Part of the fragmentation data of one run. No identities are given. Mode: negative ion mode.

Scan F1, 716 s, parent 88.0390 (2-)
S, above 30% of base peak: 88.039
M, 5-30%: 60.857 / 61.251 / 61.649 / 62.242 / 62.728 / 69.917 / 78.384 / 84.720 / 95.192
W, below 5%: 57.083 / 57.602 / 62.863 / 66.806 / 71.012 / 84.715 / 100.679 / 104.139

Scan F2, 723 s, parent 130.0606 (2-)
S, above 30% of base peak: 88.039
M, 5-30%: 53.237 / 53.451 / 54.216 / 55.706 / 60.988 / 62.240 / 62.320 / 63.276 / 64.254 / 65.547 / 69.917 / 78.387 / 80.941 / 84.718 / 88.487 / 100.680 / 115.580

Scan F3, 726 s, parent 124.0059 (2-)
S, above 30% of base peak: 79.956 / 124.006

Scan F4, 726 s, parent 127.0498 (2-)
S, above 30% of base peak: 127.050
M, 5-30%: 50.228 / 60.017 / 61.514 / 62.241 / 62.244 / 62.454 / 63.831 / 69.918 / 77.646 / 78.383 / 78.387 / 78.449 / 84.720 / 88.490 / 109.039 / 115.579 / 119.794

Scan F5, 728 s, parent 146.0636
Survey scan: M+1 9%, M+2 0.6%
S, above 30% of base peak: 61.914 / 69.918 / 102.055 / 103.034 / 110.043 / 128.034 / 128.053 / 134.041 / 146.064

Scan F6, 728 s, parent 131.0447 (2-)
S, above 30% of base peak: 53.833 / 62.183 / 62.240 / 62.863 / 68.338 / 69.916 / 70.028 / 71.628 / 72.008 / 78.352 / 78.384 / 83.191 / 84.718 / 88.489 / 100.681 / 113.034 / 114.018 / 134.044

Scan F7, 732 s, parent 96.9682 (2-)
S, above 30% of base peak: 78.958
M, 5-30%: 96.968

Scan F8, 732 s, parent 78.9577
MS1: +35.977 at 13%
S, above 30% of base peak: 78.958
W, below 5%: 62.589 / 62.963 / 69.920

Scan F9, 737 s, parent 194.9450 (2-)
S, above 30% of base peak: 78.958 / 96.968
M, 5-30%: 114.935 / 176.934
W, below 5%: 158.924

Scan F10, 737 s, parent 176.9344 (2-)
S, above 30% of base peak: 78.958
M, 5-30%: 158.924 / 176.935

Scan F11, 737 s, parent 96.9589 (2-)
S, above 30% of base peak: 78.958
M, 5-30%: 96.959

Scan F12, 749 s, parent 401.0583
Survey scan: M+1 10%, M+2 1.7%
S, above 30% of base peak: 96.959 / 211.056
M, 5-30%: 59.009 / 69.923 / 96.008 / 129.170 / 134.043 / 353.974 / 376.269

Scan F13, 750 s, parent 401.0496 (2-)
S, above 30% of base peak: 96.959 / 211.059
M, 5-30%: 60.339 / 61.515 / 62.183 / 62.242 / 69.920 / 78.385 / 79.956 / 81.548 / 84.717 / 88.491 / 126.137 / 128.035 / 181.160 / 244.803 / 303.083 / 415.916

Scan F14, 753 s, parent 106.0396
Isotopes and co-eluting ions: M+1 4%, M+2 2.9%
S, above 30% of base peak: 106.040
M, 5-30%: 59.954 / 65.013 / 90.051 / 101.065

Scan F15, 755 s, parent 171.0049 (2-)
S, above 30% of base peak: 78.958
M, 5-30%: 96.968 / 171.005

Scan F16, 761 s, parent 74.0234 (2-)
S, above 30% of base peak: 74.023
W, below 5%: 61.251 / 61.649 / 62.242 / 62.861 / 67.334 / 69.918 / 78.384 / 78.388 / 82.155 / 84.717 / 88.491 / 91.460

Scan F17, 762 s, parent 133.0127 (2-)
S, above 30% of base peak: 71.013 / 115.002
M, 5-30%: 59.072 / 60.988 / 61.252 / 62.182 / 62.242 / 62.999 / 63.832 / 69.895 / 69.919 / 72.992 / 78.388 / 84.717 / 89.023 / 90.999 / 92.200 / 133.013

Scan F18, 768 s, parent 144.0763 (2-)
S, above 30% of base peak: 102.055
M, 5-30%: 55.161 / 62.241 / 62.588 / 62.591 / 64.113 / 65.693 / 69.893 / 69.922 / 82.776 / 83.400 / 84.717 / 87.297 / 88.494 / 92.446 / 100.685 / 115.583 / 134.046

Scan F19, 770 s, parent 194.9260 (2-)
S, above 30% of base peak: 96.959
W, below 5%: 214.351

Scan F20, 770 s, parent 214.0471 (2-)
S, above 30% of base peak: 78.958 / 140.010 / 214.047
M, 5-30%: 152.995

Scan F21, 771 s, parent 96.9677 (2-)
S, above 30% of base peak: 78.958 / 79.956

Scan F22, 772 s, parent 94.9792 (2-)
S, above 30% of base peak: 76.969 / 94.979
W, below 5%: 78.386

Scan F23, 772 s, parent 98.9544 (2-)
S, above 30% of base peak: 98.955
M, 5-30%: 81.952
W, below 5%: 52.881 / 59.701 / 61.383 / 62.115 / 62.863 / 77.415 / 78.384 / 78.388 / 80.943 / 80.962 / 81.960 / 83.400 / 87.303 / 88.490 / 110.944 / 115.574

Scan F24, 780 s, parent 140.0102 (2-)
S, above 30% of base peak: 78.958

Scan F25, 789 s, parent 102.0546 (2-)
S, above 30% of base peak: 62.240 / 66.728 / 67.638 / 69.918 / 78.383 / 78.388 / 84.716 / 88.491 / 102.055 / 115.578
M, 5-30%: 56.167 / 62.774 / 65.841 / 73.258 / 82.983 / 117.659

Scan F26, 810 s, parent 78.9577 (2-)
S, above 30% of base peak: 78.958
W, below 5%: 52.279 / 53.000 / 60.989 / 61.514 / 61.914 / 62.242 / 63.275 / 64.112 / 69.893 / 69.918 / 83.819 / 84.721 / 88.428 / 88.493 / 89.119 / 96.090

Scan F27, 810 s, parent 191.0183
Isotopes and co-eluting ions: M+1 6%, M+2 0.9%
S, above 30% of base peak: 87.007 / 111.007
M, 5-30%: 57.033 / 85.028 / 129.018 / 191.019
W, below 5%: 173.007

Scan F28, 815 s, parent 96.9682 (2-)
S, above 30% of base peak: 78.958
M, 5-30%: 96.968

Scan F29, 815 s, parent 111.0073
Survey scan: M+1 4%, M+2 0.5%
S, above 30% of base peak: 111.008
M, 5-30%: 59.071 / 67.017 / 69.918 / 84.883

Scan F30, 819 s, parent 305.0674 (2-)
S, above 30% of base peak: 128.034 / 143.045 / 210.087 / 212.272 / 212.297 / 272.088
M, 5-30%: 61.514 / 62.241 / 62.727 / 63.552 / 67.945 / 74.024 / 78.388 / 88.489 / 179.045 / 197.056 / 254.078 / 305.068

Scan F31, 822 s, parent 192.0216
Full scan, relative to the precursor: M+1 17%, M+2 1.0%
S, above 30% of base peak: 112.011
M, 5-30%: 58.037 / 85.028 / 86.032 / 87.008 / 88.011 / 111.007 / 130.021 / 174.011 / 192.022

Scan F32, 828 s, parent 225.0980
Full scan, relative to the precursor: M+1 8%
S, above 30% of base peak: 110.071 / 154.061 / 225.099
M, 5-30%: 58.028 / 61.914 / 80.037 / 81.045 / 88.040 / 93.045 / 163.098 / 181.108 / 214.008
W, below 5%: 67.029 / 69.918 / 134.045 / 136.026 / 137.035

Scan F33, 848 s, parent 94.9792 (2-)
S, above 30% of base peak: 76.969 / 94.979

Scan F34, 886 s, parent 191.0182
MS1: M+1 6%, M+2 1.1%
S, above 30% of base peak: 87.007 / 111.007
M, 5-30%: 57.033 / 85.028 / 129.018 / 191.018

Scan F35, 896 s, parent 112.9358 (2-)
S, above 30% of base peak: 79.956 / 112.936
M, 5-30%: 63.277 / 69.918 / 78.385 / 84.714 / 84.720
W, below 5%: 61.448 / 63.832 / 86.839 / 102.751 / 111.177 / 134.045

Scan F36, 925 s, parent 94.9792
S, above 30% of base peak: 76.969 / 94.979

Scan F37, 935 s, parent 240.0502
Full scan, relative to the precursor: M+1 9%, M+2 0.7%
S, above 30% of base peak: 110.023
M, 5-30%: 128.034
W, below 5%: 240.050

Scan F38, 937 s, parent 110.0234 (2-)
S, above 30% of base peak: 110.023
M, 5-30%: 59.322 / 59.448 / 59.974 / 60.211 / 62.240 / 62.588 / 62.591 / 64.114 / 64.273 / 66.583 / 78.386 / 82.774 / 83.399 / 100.683

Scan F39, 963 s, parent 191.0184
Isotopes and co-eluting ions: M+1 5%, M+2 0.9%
S, above 30% of base peak: 87.007 / 111.007
M, 5-30%: 57.033 / 85.028 / 129.018 / 173.008 / 191.018
W, below 5%: 69.918

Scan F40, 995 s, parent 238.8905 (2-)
S, above 30% of base peak: 158.924 / 238.891
M, 5-30%: 78.958
W, below 5%: 220.880

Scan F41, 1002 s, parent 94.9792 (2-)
S, above 30% of base peak: 76.969 / 94.979

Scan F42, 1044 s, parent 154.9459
S, above 30% of base peak: 154.946
W, below 5%: 63.974 / 69.920 / 134.046

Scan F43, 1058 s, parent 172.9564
S, above 30% of base peak: 154.946 / 172.957
M, 5-30%: 76.969

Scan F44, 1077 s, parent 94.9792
S, above 30% of base peak: 76.969 / 94.979

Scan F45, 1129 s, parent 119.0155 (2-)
S, above 30% of base peak: 76.969 / 94.979 / 119.016
M, 5-30%: 59.072 / 60.403 / 60.859 / 60.974 / 61.780 / 62.725 / 63.138 / 63.554 / 64.824 / 66.730 / 69.918 / 78.384 / 78.419 / 84.550 / 93.929

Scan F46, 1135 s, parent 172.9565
S, above 30% of base peak: 154.946
M, 5-30%: 76.969 / 172.957

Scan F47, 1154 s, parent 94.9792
S, above 30% of base peak: 76.969 / 94.979

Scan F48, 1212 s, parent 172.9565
S, above 30% of base peak: 154.946 / 172.957
M, 5-30%: 76.969

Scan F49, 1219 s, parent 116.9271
S, above 30% of base peak: 99.924 / 116.927
W, below 5%: 61.915 / 69.917

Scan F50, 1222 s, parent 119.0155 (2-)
S, above 30% of base peak: 76.969 / 94.979 / 119.016
M, 5-30%: 60.974 / 61.515 / 62.240 / 62.317 / 63.552 / 64.824 / 67.792 / 69.917 / 78.386 / 81.145 / 84.716 / 87.298 / 88.488 / 100.676 / 134.042

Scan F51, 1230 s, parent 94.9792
S, above 30% of base peak: 76.969 / 94.979

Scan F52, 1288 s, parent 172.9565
S, above 30% of base peak: 154.946
M, 5-30%: 76.968 / 172.957

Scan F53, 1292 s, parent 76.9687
S, above 30% of base peak: 76.969
M, 5-30%: 59.966
W, below 5%: 51.984 / 54.491 / 60.468 / 60.858 / 62.240 / 62.727 / 67.949

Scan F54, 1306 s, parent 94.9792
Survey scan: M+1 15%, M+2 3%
S, above 30% of base peak: 76.969 / 94.979

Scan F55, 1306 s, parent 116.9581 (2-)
S, above 30% of base peak: 57.017 / 60.992 / 61.517 / 62.117 / 62.240 / 63.276 / 66.730 / 67.030 / 68.099 / 69.917 / 70.460 / 78.354 / 78.384 / 84.715 / 88.489 / 88.495 / 100.680 / 134.040

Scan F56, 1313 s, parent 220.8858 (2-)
S, above 30% of base peak: 56.994 / 59.984 / 220.886
M, 5-30%: 72.968 / 238.896
W, below 5%: 60.992 / 63.414 / 78.387 / 84.713 / 213.689

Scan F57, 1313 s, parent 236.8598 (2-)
S, above 30% of base peak: 59.984 / 72.968 / 236.860
M, 5-30%: 60.992 / 116.958 / 213.677 / 254.871
W, below 5%: 62.239 / 63.276 / 63.831 / 69.917 / 78.386 / 90.995 / 100.679 / 130.937

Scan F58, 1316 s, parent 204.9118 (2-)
S, above 30% of base peak: 56.994 / 59.984 / 204.912
M, 5-30%: 214.894 / 222.923
W, below 5%: 69.919 / 72.968 / 78.385 / 84.716

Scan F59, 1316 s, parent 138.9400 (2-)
S, above 30% of base peak: 53.786 / 56.994 / 59.984 / 61.252 / 61.646 / 62.241 / 63.832 / 69.918 / 78.383 / 80.544 / 88.490 / 91.718 / 100.678 / 116.719 / 134.048 / 157.313

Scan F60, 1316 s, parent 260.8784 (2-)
S, above 30% of base peak: 204.912
M, 5-30%: 56.994 / 59.984 / 215.686 / 220.886 / 222.923 / 266.913
W, below 5%: 78.385

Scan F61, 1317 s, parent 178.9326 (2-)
S, above 30% of base peak: 56.995 / 140.977 / 184.967
M, 5-30%: 56.305 / 59.019 / 59.448 / 59.984 / 61.915 / 62.752 / 69.351 / 78.355 / 78.386 / 79.952 / 84.714 / 122.966 / 134.046 / 139.325 / 166.956

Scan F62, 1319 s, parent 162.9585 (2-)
S, above 30% of base peak: 56.994 / 140.977 / 184.967
M, 5-30%: 59.984 / 122.966 / 162.958 / 166.956
W, below 5%: 84.718

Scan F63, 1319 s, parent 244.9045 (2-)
S, above 30% of base peak: 56.994 / 59.984 / 188.938 / 204.912 / 206.949 / 250.939
M, 5-30%: 162.960 / 215.724 / 244.905 / 266.912
W, below 5%: 222.923

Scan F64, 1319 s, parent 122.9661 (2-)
S, above 30% of base peak: 51.777 / 52.820 / 56.435 / 56.995 / 60.468 / 60.859 / 62.241 / 78.385 / 78.390 / 82.983 / 84.715 / 86.187 / 88.429 / 88.490 / 90.352 / 100.682 / 133.334 / 134.044

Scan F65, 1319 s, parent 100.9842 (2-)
S, above 30% of base peak: 54.316 / 62.241 / 62.725 / 62.774 / 63.834 / 64.113 / 66.730 / 69.918 / 70.315 / 71.462 / 78.386 / 80.544 / 84.551 / 84.715 / 85.097 / 88.493 / 90.357 / 99.185

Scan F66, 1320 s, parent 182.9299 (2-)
S, above 30% of base peak: 61.647 / 62.240 / 63.415 / 67.181 / 78.387 / 80.501 / 81.546 / 84.714 / 88.491 / 97.528 / 143.566

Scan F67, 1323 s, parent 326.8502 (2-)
S, above 30% of base peak: 56.994 / 59.984 / 204.912 / 211.949 / 326.852
M, 5-30%: 62.183 / 63.832 / 78.386 / 84.712 / 100.685 / 157.319 / 188.938 / 206.949 / 222.923 / 250.939 / 266.912 / 303.071 / 344.859

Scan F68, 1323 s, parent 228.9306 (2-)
S, above 30% of base peak: 56.995 / 188.938 / 206.949
M, 5-30%: 59.984 / 162.959 / 228.931

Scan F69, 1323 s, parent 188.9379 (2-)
S, above 30% of base peak: 56.994 / 59.984 / 188.938 / 206.949
M, 5-30%: 62.590 / 69.894 / 78.385 / 84.715 / 88.490 / 162.959
W, below 5%: 69.917 / 78.356 / 100.682 / 157.314

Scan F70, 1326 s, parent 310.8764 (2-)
S, above 30% of base peak: 56.995 / 59.984 / 188.938 / 204.912 / 206.949 / 211.443 / 250.939 / 310.877
M, 5-30%: 61.782 / 62.240 / 82.984 / 183.011 / 222.923 / 266.913 / 328.887
W, below 5%: 64.825 / 84.717 / 259.279

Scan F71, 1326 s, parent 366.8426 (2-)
S, above 30% of base peak: 56.994 / 211.642 / 310.877 / 366.841
M, 5-30%: 59.984 / 61.120 / 62.183 / 64.115 / 69.918 / 78.388 / 88.492 / 100.683 / 115.577 / 206.950 / 326.851 / 328.888 / 353.967 / 372.875

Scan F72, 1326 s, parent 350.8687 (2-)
S, above 30% of base peak: 56.994 / 211.618 / 310.878 / 312.914 / 350.869 / 356.902
M, 5-30%: 50.423 / 59.984 / 63.413 / 63.692 / 69.919 / 78.387 / 84.716 / 188.939 / 206.948 / 211.643 / 294.902 / 328.887

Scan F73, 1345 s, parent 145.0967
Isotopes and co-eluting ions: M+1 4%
S, above 30% of base peak: 145.097
M, 5-30%: 60.081 / 62.930 / 69.891 / 69.917 / 98.065

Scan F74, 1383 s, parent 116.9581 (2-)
S, above 30% of base peak: 60.210 / 60.727 / 60.992 / 62.239 / 64.683 / 69.919 / 70.476 / 75.619 / 78.354 / 78.383 / 84.716 / 87.861 / 88.489 / 90.522 / 91.721 / 99.924 / 121.053 / 134.042

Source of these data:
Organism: Mus musculus
Instrument: Thermo Q Exactive Orbitrap
Preparation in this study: Retinas extracted in 80% methanol with isotope-labelled amino acid standards, bead homogenized, dried, reconstituted in water. Z-HILIC/pHILIC column, pH 9 gradient, Q Exactive Orbitrap with polarity switching.
Study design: Mouse pups with oxygen-induced retinopathy were given L-serine or vehicle by intraperitoneal injection from postnatal day 12 to 16. Retinas were collected at postnatal day 17 for metabolomics to test how serine supplementation changes retinal metabolism.
Material: retina
Strain: C57BL/6J
Treatment: L-serine
Health: oxygen-induced retinopathy
Time: postnatal day 17
Dose: 0.6 ug/g body weight
Title: Exogenous L-serine supply protects against retinopathy of prematurity in a murine model
Repository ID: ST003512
